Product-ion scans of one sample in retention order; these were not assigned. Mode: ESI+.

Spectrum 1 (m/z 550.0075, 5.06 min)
	115.9592=56
	131.9944=16
	133.9705=100
	140.0763=46
	179.0122=44
	220.9374=39
	228.1191=14
	267.9948=52
	283.1574=58
	314.8648=25
	320.9258=38
	337.0970=38
	340.7055=40
	350.9680=31
	360.9709=39
	376.8464=25
	424.9763=42
	432.9392=27
	461.0283=26
	465.8471=43
	507.9799=39
	519.4922=41
	526.9908=43
	527.0273=45
	528.4796=52
	528.9596=16
	534.0560=22
	535.9919=34

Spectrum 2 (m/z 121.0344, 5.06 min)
	79.0212=91
	85.9309=35
	88.0221=78
	90.1235=80
	97.0278=99
	100.0951=19
	102.0296=93
	102.9723=77
	111.0384=100

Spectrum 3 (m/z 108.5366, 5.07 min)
	87.0068=62
	90.9464=100
	96.0125=60
	97.0262=41
	98.0274=11

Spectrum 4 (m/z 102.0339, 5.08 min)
	79.0159=93
	88.0237=99
	97.0282=100
	100.0334=57

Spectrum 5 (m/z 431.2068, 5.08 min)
	84.0815=16
	85.0981=18
	90.9976=18
	105.0734=9
	107.0839=17
	111.0438=17
	129.0532=18
	133.0654=100
	134.0681=22
	147.0622=13
	151.0768=19
	196.9081=14
	226.9496=7
	277.1151=4
	279.1217=16
	292.9246=14
	297.1357=66
	297.8480=14
	298.1374=29
	298.1775=20
	304.0729=8
	337.1591=3
	389.0028=14
	415.1409=17
	429.2780=12

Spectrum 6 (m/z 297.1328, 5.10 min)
	101.0221=15
	111.0438=18
	123.0815=18
	133.0669=100
	133.1229=4
	133.9729=6
	134.0719=23
	135.0404=8
	135.0658=13
	151.0695=26
	151.0891=21
	207.0217=18
	209.1437=12
	235.1872=36
	238.9244=14
	256.9645=30
	262.0982=24
	279.1310=36
	287.9277=14
	294.1884=13
	297.1302=48

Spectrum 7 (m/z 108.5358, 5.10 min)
	81.9335=69
	86.0028=70
	98.0176=100
	105.0192=72

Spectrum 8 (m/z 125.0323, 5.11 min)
	89.9651=47
	92.0188=73
	99.8606=48
	111.0564=45
	113.0387=85
	125.0313=100

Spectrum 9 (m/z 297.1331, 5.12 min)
	105.0721=23
	133.0655=100
	134.0695=19
	201.0358=22
	236.9341=19
	241.1048=14
	257.2608=19
	291.0054=21
	295.2394=9
	297.1345=21

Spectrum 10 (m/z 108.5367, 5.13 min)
	78.4409=5
	91.9692=39
	98.5122=100
	99.1981=12

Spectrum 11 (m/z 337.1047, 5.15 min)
	111.0794=24
	133.0883=24
	139.1063=21
	189.1282=26
	206.9728=22
	216.0244=22
	234.9340=19
	242.9262=27
	270.9055=19
	275.0901=14
	281.0771=17
	295.1471=17
	296.3265=13
	296.8983=15
	321.3069=18
	323.9743=4
	325.9668=8
	335.1871=20
	337.1086=100

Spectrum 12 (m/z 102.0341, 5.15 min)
	79.0159=60
	88.0224=100
	97.0242=30
	100.0314=44

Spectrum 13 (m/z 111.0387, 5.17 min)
	87.0043=53
	88.0214=100
	91.0260=36
	95.0197=67
	97.0278=69
	99.0144=79
	100.0374=56
	105.1352=13
	109.0169=59

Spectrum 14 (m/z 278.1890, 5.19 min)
	111.1129=13
	140.9978=32
	146.9610=37
	149.0142=28
	151.1671=15
	155.8791=7
	177.0150=21
	178.0798=27
	181.1223=27
	191.0798=32
	198.9610=41
	207.0701=20
	233.0729=16
	233.1349=22
	233.1570=33
	236.9586=34
	239.1670=20
	278.1929=100

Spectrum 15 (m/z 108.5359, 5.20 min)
	87.0023=100
	90.9464=23
	99.9400=63

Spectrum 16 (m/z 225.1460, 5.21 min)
	97.9880=21
	113.9641=23
	131.9715=23
	137.9527=22
	141.0851=10
	155.9833=21
	158.9680=27
	163.0788=29
	180.0644=18
	206.1643=19
	209.0113=23
	210.1798=20
	225.1448=100

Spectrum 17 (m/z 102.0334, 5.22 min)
	79.0160=40
	84.9588=55
	87.9215=39
	88.0243=100
	97.0300=84
	100.0334=45
	100.1249=16

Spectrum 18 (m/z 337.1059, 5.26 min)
	84.9624=18
	133.0837=13
	137.1343=28
	139.9916=21
	181.1356=11
	200.0448=5
	202.9938=17
	217.9453=31
	224.9563=7
	235.0436=23
	277.9694=19
	297.9130=22
	319.2859=28
	337.1016=100

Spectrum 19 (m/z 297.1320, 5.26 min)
	78.8710=25
	111.0458=40
	116.0020=43
	125.0334=31
	133.0641=100
	133.0837=38
	134.0648=31
	149.1160=56
	151.0815=49
	159.0145=36
	176.9514=27
	218.0363=30
	239.0870=40
	239.2438=32
	245.9036=39
	251.1120=47
	252.9077=36
	256.2572=34
	257.2415=37
	269.9410=62
	279.1240=25
	285.0269=54

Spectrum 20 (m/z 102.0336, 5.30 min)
	79.0187=42
	79.8682=22
	88.0223=100
	97.0307=62
	100.0314=45

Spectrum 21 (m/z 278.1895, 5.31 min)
	105.0721=56
	161.1400=100
	164.9322=81
	181.8829=61
	191.0935=55
	206.0844=37
	207.1159=64
	218.1098=32
	220.1403=68
	220.9404=73
	222.0380=48
	233.1367=59
	238.9519=21
	255.0050=56
	259.1583=77

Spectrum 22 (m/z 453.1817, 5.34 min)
	134.0717=84
	189.0242=74
	206.8870=100
	252.0895=74
	252.1810=24
	264.9280=71
	321.8879=66
	352.9967=63
	380.3585=10
	401.2443=63
	423.2729=71
	433.2078=69
	435.2335=45

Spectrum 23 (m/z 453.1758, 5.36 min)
	193.0551=17
	214.9126=16
	290.8866=15
	319.1227=20
	320.9613=20
	331.2136=12
	338.0978=23
	345.9655=14
	368.9041=14
	369.8707=16
	376.9853=10
	389.1791=10
	393.1384=5
	427.7799=16
	436.2338=12
	437.2029=23
	453.1714=100

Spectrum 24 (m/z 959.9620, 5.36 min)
	136.0749=29
	191.1457=35
	200.9597=34
	294.1779=35
	306.0729=45
	310.9999=25
	318.8954=48
	357.9029=27
	387.0408=27
	431.7775=27
	437.1851=37
	453.1484=24
	511.1031=35
	512.1238=24
	547.8248=24
	557.5551=34
	560.2245=33
	570.8711=24
	595.9635=34
	648.7848=26
	688.1360=27
	689.8893=29
	707.7780=25
	754.6639=39
	757.5502=37
	807.4763=26
	845.9476=29
	959.9534=100

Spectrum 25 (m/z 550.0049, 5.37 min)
	124.0794=24
	133.9659=16
	136.0586=15
	159.0045=16
	207.9722=20
	247.9404=13
	255.1161=16
	284.0077=23
	321.1287=15
	324.2033=24
	336.9948=17
	337.0897=16
	395.4714=16
	432.9225=19
	437.1894=100
	438.2036=14
	471.1717=19
	481.0248=15
	489.1371=34
	489.1995=13
	490.1277=14
	492.1366=20
	511.1217=19
	526.9884=17
	527.9861=14
	529.1606=12
	531.4863=18
	548.4811=12

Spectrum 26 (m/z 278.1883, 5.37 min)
	105.0619=14
	107.0847=46
	117.0686=12
	134.0280=64
	135.0842=36
	149.0457=42
	151.1451=56
	159.0020=58
	169.0527=52
	173.0802=33
	176.0245=56
	189.0079=33
	190.0763=69
	191.0193=57
	191.0852=50
	192.0841=42
	210.8086=13
	211.0693=47
	222.0824=55
	224.1729=44
	225.0190=42
	233.1319=33
	244.0771=54
	254.0820=54
	259.1710=52
	278.1855=100

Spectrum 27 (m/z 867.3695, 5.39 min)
	216.1384=6
	296.9841=4
	342.3257=3
	403.8811=6
	424.7264=6
	436.9525=5
	437.1853=13
	437.2684=5
	453.0766=5
	453.1674=100
	454.1690=38
	455.1717=16
	456.1327=3
	456.1679=4
	458.4325=4
	467.3931=6
	518.1475=6
	554.1152=3
	629.2770=5
	685.2138=4
	697.1456=4
	758.0375=3
	763.3835=5
	804.1359=4
	808.1263=4
	808.9743=4
	821.0001=4
	864.0197=4

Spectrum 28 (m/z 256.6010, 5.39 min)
	84.9570=40
	107.0807=32
	135.0806=83
	143.0091=48
	155.0017=44
	156.0464=51
	169.0502=50
	177.8757=26
	178.0719=35
	178.1144=48
	191.0414=52
	200.9879=40
	203.0223=24
	209.0459=48
	227.0785=49
	236.0903=100
	237.0382=41
	237.0907=36
	239.1486=32
	245.0951=56
	249.2350=24
	254.1008=73

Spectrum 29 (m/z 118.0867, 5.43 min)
	100.0235=28
	118.0863=100

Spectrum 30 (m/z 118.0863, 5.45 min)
	98.1298=21
	118.0883=100

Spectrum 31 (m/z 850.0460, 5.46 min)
	200.0590=37
	227.9211=36
	242.1122=49
	245.9350=41
	298.9196=33
	309.1204=46
	343.1576=34
	403.8173=51
	430.9851=41
	438.1919=41
	460.9858=49
	466.7317=35
	523.9652=46
	570.6815=38
	588.0122=43
	593.7675=35
	607.6291=33
	610.9905=49
	675.9464=32
	675.9826=39
	696.0178=32
	734.2540=39
	738.0729=39
	743.8251=50
	766.4132=36
	770.0940=51
	807.9997=100
	809.0011=63

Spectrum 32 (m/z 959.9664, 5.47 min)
	140.0764=29
	239.0811=20
	283.1442=18
	337.1082=22
	356.7007=18
	384.2654=24
	437.1878=14
	477.9780=18
	509.9311=16
	625.3736=17
	646.9485=16
	676.1014=17
	676.7477=17
	679.3774=18
	694.8540=28
	699.2576=14
	730.9556=16
	812.9828=15
	834.3260=23
	835.7737=14
	851.0499=21
	854.5331=16
	887.2974=18
	888.9740=15
	905.7256=16
	914.8904=18
	936.9758=25
	959.9722=100

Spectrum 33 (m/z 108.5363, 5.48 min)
	87.0050=74
	98.0255=36
	98.5148=100

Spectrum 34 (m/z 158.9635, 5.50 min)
	113.9620=49
	124.0330=100
	136.0355=100
	141.9531=76

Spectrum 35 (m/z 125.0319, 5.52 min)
	97.0242=54
	99.0219=75
	107.9688=100
	125.0302=60

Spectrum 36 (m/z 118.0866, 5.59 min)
	118.0875=100

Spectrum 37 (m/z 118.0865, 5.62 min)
	99.8744=17
	118.0857=100

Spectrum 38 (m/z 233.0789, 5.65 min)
	101.9472=71
	176.9514=10
	177.0916=90
	198.0786=90
	210.9586=92
	217.1477=20
	233.0758=100

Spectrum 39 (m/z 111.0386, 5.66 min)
	79.0176=100
	88.0242=74
	91.0354=60
	96.0066=78
	97.0297=90
	99.0139=82
	99.0872=32
	100.0353=78
	109.0417=64

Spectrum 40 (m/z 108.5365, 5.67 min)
	86.0064=43
	86.5030=32
	87.0011=44
	97.5123=40
	98.0136=54
	98.5111=100

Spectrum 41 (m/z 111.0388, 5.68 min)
	79.0159=41
	87.0049=100
	87.0457=28
	88.0216=77
	90.9767=23
	96.0093=53
	96.0885=24
	96.1216=11
	99.0140=52
	99.1030=19
	100.0314=43
	104.1104=24
	105.0089=8
	105.9317=15
	111.0417=47

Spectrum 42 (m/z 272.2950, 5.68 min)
	109.0625=23
	211.9850=27
	222.2009=8
	230.2454=21
	236.2125=22
	250.9357=13
	270.3169=9
	272.2939=100

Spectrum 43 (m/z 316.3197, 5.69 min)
	88.0744=38
	109.0999=15
	136.1097=31
	145.0609=31
	149.0579=27
	155.1081=22
	223.0641=11
	238.1873=30
	257.8860=24
	259.1006=34
	269.7615=16
	298.3044=20
	316.3167=100

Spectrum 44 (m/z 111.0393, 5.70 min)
	87.0044=98
	88.0222=75
	91.0260=100
	95.8743=60
	96.0074=83
	97.0105=31
	97.0280=70
	99.0121=73
	100.0334=22
	111.0417=15

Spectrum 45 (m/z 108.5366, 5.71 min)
	96.0086=35
	98.5120=100
	98.5754=11
	99.5132=32

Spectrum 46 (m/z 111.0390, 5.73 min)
	79.0195=71
	86.0968=43
	88.0222=64
	92.9517=87
	96.0086=100
	97.0275=87
	98.0077=71
	98.0294=55
	99.0117=96
	100.0414=58
	111.0417=96

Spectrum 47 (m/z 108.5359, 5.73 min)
	87.0049=34
	97.5202=33
	98.5111=100
	98.6899=11
	98.7827=23
	99.0991=18
	99.2595=8
	99.4874=21

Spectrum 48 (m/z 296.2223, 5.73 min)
	90.9824=29
	149.0575=23
	167.0726=100
	175.1052=19
	192.9999=22
	223.1413=21
	235.2205=35
	254.1264=22
	256.1714=36
	275.1330=23
	275.2649=22
	279.2337=22
	283.0436=24
	296.2184=57

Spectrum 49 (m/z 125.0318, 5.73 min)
	124.0351=51
	124.1149=55
	125.0424=50
	125.0824=100

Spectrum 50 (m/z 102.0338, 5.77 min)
	79.0232=100
	88.0242=68
	88.0688=13
	97.0284=83

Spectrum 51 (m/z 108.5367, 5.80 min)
	87.0061=100
	90.9483=63
	96.0106=66
	100.9302=22

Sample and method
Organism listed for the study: Homo sapiens
Instrument: maXis
Preparation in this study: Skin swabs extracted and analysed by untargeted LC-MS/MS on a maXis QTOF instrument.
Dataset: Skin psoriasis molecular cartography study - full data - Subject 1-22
